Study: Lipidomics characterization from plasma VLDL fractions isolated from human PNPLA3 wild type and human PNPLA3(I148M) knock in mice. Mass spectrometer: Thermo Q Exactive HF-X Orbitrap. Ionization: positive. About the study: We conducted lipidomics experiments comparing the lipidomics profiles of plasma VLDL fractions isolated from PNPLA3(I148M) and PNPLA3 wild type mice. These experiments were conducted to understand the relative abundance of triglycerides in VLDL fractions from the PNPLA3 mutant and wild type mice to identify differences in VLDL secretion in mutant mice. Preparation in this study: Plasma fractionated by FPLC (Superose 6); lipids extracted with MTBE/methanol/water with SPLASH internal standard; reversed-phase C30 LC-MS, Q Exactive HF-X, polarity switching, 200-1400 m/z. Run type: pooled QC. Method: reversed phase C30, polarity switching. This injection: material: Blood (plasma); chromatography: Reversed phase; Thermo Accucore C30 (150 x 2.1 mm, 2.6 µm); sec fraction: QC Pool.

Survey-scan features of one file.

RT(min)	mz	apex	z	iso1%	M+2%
8.42	680.2810	3.2e6	1	63	36
8.54	338.3415	1.6e6	1	26	-
8.55	608.2228	1.5e6	1	52	38
8.58	776.3168	1.4e6	1	76	65
8.61	776.2332	2.3e8	1	73	61
8.61	781.1874	2.5e7	1	75	60
8.61	803.2434	1.4e7	1	75	57
8.61	797.1617	8.5e6	1	69	71
8.61	847.2701	8.5e6	1	61	56
8.61	371.1009	3.9e6	1	30	25
8.61	445.1199	3.1e6	1	34	25
8.61	415.1274	2.3e6	1	32	19
8.61	741.1951	2.2e6	1	74	62
8.61	341.1084	1.5e6	1	27	16
8.61	819.2770	1.4e6	1	82	58
8.61	355.0696	1.4e6	1	31	18
8.71	674.1797	2.9e6	1	56	42
8.75	686.1829	2.9e6	1	62	46
8.97	682.2423	1.5e6	1	61	43
9.02	672.1673	1.7e6	1	61	50
9.02	654.2110	1.6e6	1	55	39
9.13	704.2099	4.0e6	1	66	48
9.37	668.2266	2.0e6	1	58	43
9.47	686.1830	7.2e7	1	64	50
9.62	626.2160	6.7e6	1	56	39
9.79	754.2997	3.0e6	1	68	39
9.85	212.5580	1.7e6	-	-	-
9.85	816.2155	1.4e6	1	62	32
9.85	212.8080	1.3e6	-	-	-
9.85	815.2141	1.2e6	-	-	-
9.85	213.0576	1.1e6	-	-	-
9.87	850.2523	1.6e8	1	81	71
9.87	877.2623	1.0e7	1	81	68
9.87	921.2889	6.7e6	1	78	65
9.87	371.1010	1.6e6	1	38	22
9.87	415.1273	1.4e6	1	33	26
9.87	903.2779	1.3e6	1	82	63
9.87	445.1198	1.3e6	1	39	19
9.88	855.2060	1.9e7	1	77	68
9.88	871.1807	7.1e6	1	71	68
9.88	892.2681	1.4e6	-	-	-
9.88	212.5645	1.4e6	-	-	-
9.88	748.1981	1.2e6	-	-	-
9.88	212.8147	1.1e6	2	42	-
9.90	850.3261	1.2e6	1	82	-
10.12	393.3391	1.3e6	-	-	-
10.15	760.2016	2.4e6	1	68	54
10.27	657.5933	2.5e6	1	47	-
10.36	679.5753	1.6e6	1	41	-
10.36	746.1858	1.2e6	1	61	48
10.38	756.2610	1.6e6	1	71	56
10.49	778.2287	3.0e6	1	65	54
10.52	801.5989	1.3e6	1	43	12
10.57	742.2455	1.3e6	1	66	-
10.64	804.5546	1.3e6	1	51	-
10.66	701.5625	1.9e6	1	39	10
10.85	760.2017	3.3e7	1	72	61
10.95	536.1657	2.8e7	1	51	32
10.98	801.5982	1.4e6	1	43	13
11.00	830.5700	2.1e6	1	56	17
11.01	780.5540	1.6e6	-	-	-
11.07	700.2346	6.0e6	1	61	48
11.10	995.3077	5.8e6	1	85	73
11.11	924.2712	1.4e8	1	85	77
11.11	929.2244	1.4e7	1	89	92
11.11	951.2811	7.0e6	1	95	81
11.11	945.1995	5.4e6	1	81	79
11.11	977.2958	1.3e6	1	86	79
11.11	231.0623	1.2e6	-	-	-
11.11	371.1011	1.1e6	1	29	16
11.13	966.2894	1.6e6	1	74	-
11.17	828.3188	2.6e6	1	73	53
11.26	756.5544	5.4e6	1	45	12
11.32	494.5662	2.3e6	1	37	7
11.37	806.5701	5.3e6	1	52	15
11.51	834.2204	1.6e6	1	76	66
11.54	780.5544	2.3e6	1	51	-
11.62	782.5699	6.4e6	1	51	13
11.75	830.2801	1.5e6	1	73	59
11.81	852.2479	1.6e6	1	80	65
11.99	744.5542	1.3e6	1	41	-
12.00	834.2204	8.9e6	1	82	70
12.00	756.5543	3.0e6	1	50	14
12.09	685.6246	2.7e7	1	50	-
12.09	702.6516	4.2e6	-	-	-
12.15	687.6346	7.1e6	1	39	9
12.19	707.6063	2.0e7	1	49	15
12.19	703.5753	1.6e7	1	46	11
12.19	665.6557	8.4e6	-	-	-
12.19	773.6883	5.9e6	1	50	14
12.19	729.6618	3.4e6	-	-	-
12.21	806.5700	1.4e8	1	51	15
12.21	834.2201	1.4e7	-	-	-
12.21	835.2209	1.2e7	1	79	39
12.21	201.6437	1.3e6	-	-	-
12.22	654.2107	1.1e6	1	62	44
12.23	809.5791	4.4e6	1	15	-
12.23	730.6626	1.8e6	1	24	-
12.23	667.6135	1.8e6	-	-	-
12.23	745.6949	1.2e6	1	44	-
12.25	201.6377	1.2e6	2	19	-
12.26	828.5518	4.5e6	1	53	20
12.29	1025.3003	5.4e6	1	95	99
12.29	666.6591	3.9e6	-	-	-
12.29	703.6566	1.8e6	-	-	-
12.31	998.2897	8.7e7	1	92	90
12.31	832.5855	2.4e7	1	52	17
12.31	376.3953	8.0e6	1	29	5
12.31	1005.2406	7.6e6	1	62	37
12.31	1004.2438	7.1e6	-	-	-
12.31	1003.2426	6.4e6	-	-	-
12.31	1069.3266	6.3e6	1	97	88
12.31	1021.2175	2.3e6	1	57	34
12.31	1019.2183	2.0e6	1	88	-
12.31	1051.3169	1.3e6	1	99	86
12.31	1041.3270	1.3e6	1	82	80
12.34	760.6293	4.1e6	1	43	10
12.37	738.6474	1.3e8	1	44	12
12.38	737.6413	6.3e6	-	-	-
12.38	239.1114	5.1e6	1	10	-
12.38	225.0957	2.8e6	1	11	-
12.39	369.3515	1.0e7	1	28	5
12.39	830.6250	1.3e6	-	-	-
12.41	759.5880	3.7e7	1	43	11
12.41	570.5474	2.7e7	1	40	9
12.41	742.5612	6.9e6	1	42	12
12.41	267.1062	5.6e6	-	-	-
12.41	253.0906	5.1e6	1	10	8
12.41	764.5443	3.0e6	1	38	14
12.42	569.5413	1.7e6	-	-	-
12.45	610.1848	2.9e8	1	58	42
12.45	774.2536	4.2e6	-	-	-
12.45	732.5540	3.7e6	1	48	13
12.45	775.2540	3.4e6	-	-	-
12.45	776.2522	2.9e6	1	51	17
12.45	595.1594	1.2e6	1	44	35
12.50	764.5216	4.3e6	1	47	15
12.50	902.3372	1.8e6	1	89	64
12.57	724.6055	4.3e6	-	-	-
12.61	782.5703	1.8e8	1	49	13
12.61	804.5520	7.3e6	1	50	-
12.63	745.6571	1.3e6	-	-	-
12.69	723.6022	8.7e6	-	-	-
12.70	808.5856	3.1e7	1	52	15
12.81	789.6834	1.2e6	-	-	-
12.82	908.2399	1.2e6	1	91	65
12.85	758.5702	3.4e8	1	47	13
12.85	780.5516	1.5e7	1	49	-
12.85	769.5612	1.5e6	2	84	-
12.88	758.4893	1.9e6	-	-	-
12.88	758.5054	1.5e6	-	-	-
12.92	751.5184	7.3e6	1	47	-
12.92	723.5137	2.1e6	1	48	16
12.92	740.5229	1.4e6	1	50	12
12.94	784.5853	3.5e7	1	52	14
12.94	663.4541	1.1e7	1	48	12
12.94	680.4807	8.0e6	1	47	12
12.94	747.5233	1.9e6	1	65	24
12.95	522.5975	6.1e6	1	45	9
12.95	685.4360	3.7e6	-	-	-
12.95	707.4917	1.5e6	1	46	-
12.95	837.5907	1.2e6	1	48	17
12.98	704.6352	1.4e6	-	-	-
13.01	686.4395	1.7e6	1	28	-
13.10	327.2503	1.3e6	1	19	-
13.11	820.5869	1.5e6	1	57	15
13.13	670.1877	3.8e6	1	63	45
13.23	753.6141	2.9e8	1	45	12
13.23	775.5953	1.2e7	1	47	12
13.25	752.6082	1.8e7	-	-	-
13.25	904.5914	8.2e6	1	52	19
13.26	627.5346	2.8e6	1	48	11
13.26	887.5654	1.8e6	1	53	18
13.26	753.5499	1.4e6	-	-	-
13.28	789.6831	1.3e6	1	57	14
13.29	784.5854	2.2e7	1	50	14
13.31	792.5902	1.6e6	1	50	15
13.33	748.5283	2.0e6	1	48	14
13.33	725.6084	1.2e6	1	17	-
13.33	746.5703	1.1e6	1	38	-
13.37	810.6001	2.5e6	1	44	17
13.41	908.2393	6.0e6	1	83	80
13.42	1072.3092	5.9e7	1	103	103
13.42	1078.2563	5.6e6	1	108	73
13.42	1077.2583	3.9e6	-	-	-
13.42	1143.3456	3.4e6	1	94	90
13.42	1099.3190	3.2e6	1	104	100
13.42	1094.2382	2.1e6	1	94	72
13.42	1093.2373	1.8e6	-	-	-
13.42	766.5750	1.5e6	1	47	-
13.54	711.5670	4.5e6	1	44	10
13.54	796.5858	2.5e6	1	47	13
13.66	217.1047	1.6e6	-	-	-
13.66	684.5283	1.2e6	-	-	-
13.68	669.1778	3.8e6	-	-	-
13.68	737.2312	3.7e6	1	74	48
13.68	713.2401	1.5e6	-	-	-
13.69	684.2038	1.1e9	1	66	52
13.69	711.2136	9.2e6	1	53	41
13.69	755.2398	3.9e6	1	73	59
13.69	686.2723	3.1e6	-	-	-
13.69	670.1801	2.8e6	1	65	30
13.69	705.1335	2.4e6	1	58	43
13.69	429.0888	1.7e6	1	40	-
13.70	740.2308	2.3e6	1	51	34
13.70	224.8538	1.5e6	-	-	-
13.70	684.5450	1.1e6	3	100	-
13.73	848.2735	2.3e6	-	-	-
13.73	849.2722	2.1e6	-	-	-
13.73	850.2719	1.9e6	1	62	-
13.78	772.5857	3.7e6	1	47	11
13.78	768.5911	2.2e6	1	55	19
13.79	794.6065	2.0e6	1	55	12
13.87	713.6562	1.4e6	1	51	-
13.90	735.6370	1.2e6	1	54	16
14.00	834.6016	4.0e7	1	52	16
14.05	731.6069	1.4e6	1	51	13
14.08	734.5701	9.0e6	1	45	12
14.15	723.6019	8.8e6	1	50	13
14.17	760.5860	1.1e8	1	47	13
14.17	782.5678	3.4e6	1	48	-
14.29	786.6014	7.6e6	-	-	-
14.30	792.5543	1.4e6	1	55	13
14.40	810.6015	9.6e7	1	52	15
14.40	832.5830	2.7e6	1	58	-
14.45	1146.3281	3.7e7	1	110	-
14.45	1153.2743	4.0e6	1	72	44
14.45	1152.2809	2.8e6	-	-	-
14.45	1173.3375	2.6e6	1	112	108
14.45	1151.2710	1.4e6	-	-	-
14.50	744.2067	3.6e6	1	72	54
14.52	982.2585	3.5e6	1	93	96
14.53	983.8759	2.8e7	1	68	-
14.53	1000.9021	2.2e6	1	60	23
14.55	1071.9396	2.5e6	1	70	27
14.56	550.6288	7.0e6	1	42	9
14.58	1005.8576	1.7e7	1	69	24
14.58	985.8852	1.1e7	1	49	16
14.58	963.9070	6.3e6	1	66	24
14.58	1027.9134	1.4e6	1	75	34
14.64	786.6016	1.2e8	1	49	14
14.65	808.5833	3.4e6	1	50	-
14.69	768.5546	2.8e6	1	51	15
14.90	922.2915	1.9e6	-	-	-
14.90	923.2923	1.9e6	1	79	45
15.00	825.2657	2.2e6	-	-	-
15.02	785.2327	4.9e7	1	72	60
15.02	830.2596	9.9e6	1	67	40
15.02	812.2495	8.2e6	1	81	45
15.02	779.1515	2.2e6	1	61	65
15.02	828.2603	2.1e6	-	-	-
15.02	809.2326	1.8e6	1	67	-
15.02	801.2618	1.2e6	-	-	-
15.03	758.2226	9.2e8	1	73	59
15.03	829.2592	1.2e7	-	-	-
15.03	759.1413	5.2e6	-	-	-
15.03	799.2477	2.4e6	-	-	-
15.03	802.2666	1.2e6	1	47	-
15.05	760.2531	5.6e6	-	-	-
15.05	743.1979	4.4e6	1	55	44
15.05	800.2468	2.0e6	1	62	-
15.05	224.8546	1.3e6	-	-	-
15.06	811.2488	1.1e7	-	-	-
15.06	758.2848	7.0e6	1	73	59
15.06	759.3029	5.9e6	1	72	37
15.06	826.2633	3.2e6	1	70	-
15.12	812.6165	8.9e6	1	50	-
15.25	746.6062	1.2e6	1	53	-
15.40	778.5754	1.3e6	1	46	12
15.55	1057.2780	2.0e6	1	97	61
15.55	1056.2774	1.9e6	-	-	-
15.57	800.6172	1.9e6	1	51	15
15.67	785.6539	1.5e6	1	53	14
15.73	818.2258	2.9e6	1	80	64
15.81	762.6014	1.9e6	1	50	15
15.90	788.6172	1.1e7	1	52	14
15.93	811.6695	3.7e6	1	52	15
15.93	996.3106	1.1e6	1	98	90
15.96	605.5843	1.8e6	1	40	9
15.97	723.6020	6.1e6	-	-	-
15.97	703.6310	3.7e6	-	-	-
15.97	322.2951	1.7e6	-	-	-
15.97	610.5402	1.5e6	1	38	-
16.16	888.2658	5.0e6	1	51	-
16.16	209.1762	1.7e6	-	-	-
16.16	785.6534	1.2e6	1	57	-
16.18	832.2415	6.9e8	1	80	70
16.18	859.2516	3.6e7	1	80	66
16.18	903.2782	2.0e7	1	83	67
16.18	208.0556	7.2e6	1	11	-
16.18	208.3056	5.7e6	2	43	-
16.18	208.5552	4.9e6	2	27	-
16.18	208.0620	4.2e6	-	-	-
16.18	833.1485	3.6e6	-	-	-
16.18	834.1465	3.4e6	-	-	-
16.18	874.2654	3.1e6	1	76	51
16.18	208.5616	2.9e6	2	28	-
16.18	833.1676	2.8e6	1	72	-
16.18	873.2670	2.7e6	-	-	-
16.18	837.1956	1.1e6	1	84	71
16.19	885.2676	1.3e7	1	90	78
16.19	208.3120	3.5e6	2	43	-
16.19	883.2505	2.9e6	1	82	-
16.19	853.1698	1.5e6	-	-	-
16.19	854.1701	1.4e6	-	-	-
16.19	224.8588	1.4e6	-	-	-
16.19	834.1203	1.2e6	-	-	-
16.21	900.2823	4.9e6	-	-	-
16.21	901.2812	4.7e6	1	62	-
16.21	899.2827	3.8e6	-	-	-
16.21	832.1676	3.0e6	-	-	-
16.21	817.2156	2.4e6	1	72	74
16.21	855.1681	1.4e6	1	44	-
16.39	1130.2964	1.3e6	1	93	98
16.64	892.2449	1.9e6	-	-	-
16.64	893.2458	1.7e6	1	91	49
16.98	957.2716	2.7e6	1	68	-
16.98	224.8575	1.1e6	-	-	-
16.99	906.2605	5.3e8	1	87	78
16.99	933.2708	2.5e7	-	-	-
16.99	934.2711	2.4e7	1	77	45
16.99	977.2973	2.2e7	1	83	79
16.99	226.5598	5.5e6	1	13	-
16.99	226.8098	4.8e6	2	45	-
16.99	227.0594	4.0e6	2	30	-
16.99	948.2823	3.8e6	1	91	58
16.99	226.5671	3.3e6	-	-	-
16.99	226.8171	3.1e6	2	48	-
16.99	947.2867	3.0e6	-	-	-
16.99	891.2349	2.5e6	1	55	58
16.99	927.1870	2.1e6	1	92	103
16.99	913.2117	1.2e6	1	60	-
17.01	959.2860	1.3e7	1	84	77
17.01	974.2999	6.0e6	1	95	53
17.01	973.3032	4.6e6	-	-	-
17.01	227.0666	2.6e6	2	28	-
17.01	1006.8603	1.4e6	-	-	-
17.01	907.3964	1.4e6	-	-	-
17.05	813.6847	1.4e7	1	57	18
17.14	691.6118	3.2e6	1	51	12
17.14	686.6568	2.9e6	1	45	10
17.15	669.6298	1.9e6	1	52	-
17.17	369.3516	1.6e6	1	34	-
17.26	787.6695	6.4e6	1	53	19
17.33	966.2635	1.2e6	1	93	84
17.60	1002.2084	1.9e6	-	-	-
17.62	245.0642	4.0e6	-	-	-
17.62	981.1609	2.4e6	1	94	54
17.62	1021.3056	2.2e6	-	-	-
17.62	981.1849	1.9e6	1	93	-
17.62	965.2537	1.6e6	1	80	73
17.62	987.2297	1.4e6	1	76	47
17.62	1031.2895	1.4e6	-	-	-
17.63	980.2795	4.0e8	1	96	90
17.63	1048.3198	4.9e6	1	101	75
17.63	245.3143	3.6e6	1	12	-
17.63	245.5639	3.4e6	2	34	-
17.63	245.5720	2.4e6	2	31	-
17.63	1003.2066	2.1e6	1	68	40
17.63	245.8137	2.0e6	2	28	-
17.65	1051.3160	1.9e7	1	105	86
17.65	1007.2894	1.6e7	1	98	87
17.65	1033.3047	1.1e7	1	83	92
17.65	1047.3209	3.7e6	-	-	-
17.65	981.3979	3.5e6	1	88	52
17.65	1023.3054	3.1e6	1	81	56
17.65	1022.3038	2.8e6	-	-	-
17.65	245.3224	2.7e6	2	51	-
17.65	245.0723	2.7e6	-	-	-
17.65	1001.2071	2.6e6	-	-	-
17.65	1012.2863	2.6e6	1	26	-
17.65	1032.2913	1.5e6	-	-	-
17.85	801.6852	1.6e6	1	49	14
17.97	967.8811	3.5e6	1	61	49
17.97	989.8629	3.0e6	1	66	22
18.14	1126.3354	1.7e7	1	87	58
18.14	1125.3355	1.4e7	-	-	-
18.14	1107.3234	7.0e6	1	103	99
18.14	1122.3401	5.0e6	1	94	76
18.14	1121.3400	3.3e6	-	-	-
18.14	1097.3293	2.7e6	1	69	60
18.14	1095.3230	1.6e6	-	-	-
18.14	1105.3089	1.2e6	-	-	-
18.15	1054.2984	3.2e8	1	102	100
18.15	263.8185	3.4e6	-	-	-
18.15	264.0681	3.3e6	2	35	-
18.15	263.5684	3.2e6	-	-	-
18.15	264.3179	2.1e6	2	29	-
18.15	1055.1922	1.4e6	-	-	-
18.15	1039.2748	1.3e6	1	100	86
18.15	264.3270	1.2e6	-	-	-
18.15	1057.1648	1.2e6	-	-	-
18.16	1081.3086	1.0e7	1	98	96
18.16	1096.3237	2.3e6	-	-	-
18.16	1075.2283	2.2e6	1	96	90
18.16	263.8275	2.0e6	-	-	-
18.16	264.0771	1.9e6	2	32	-
18.16	263.5775	1.9e6	-	-	-
18.18	1054.4017	3.0e6	1	98	-
18.18	1057.4003	2.1e6	-	-	-
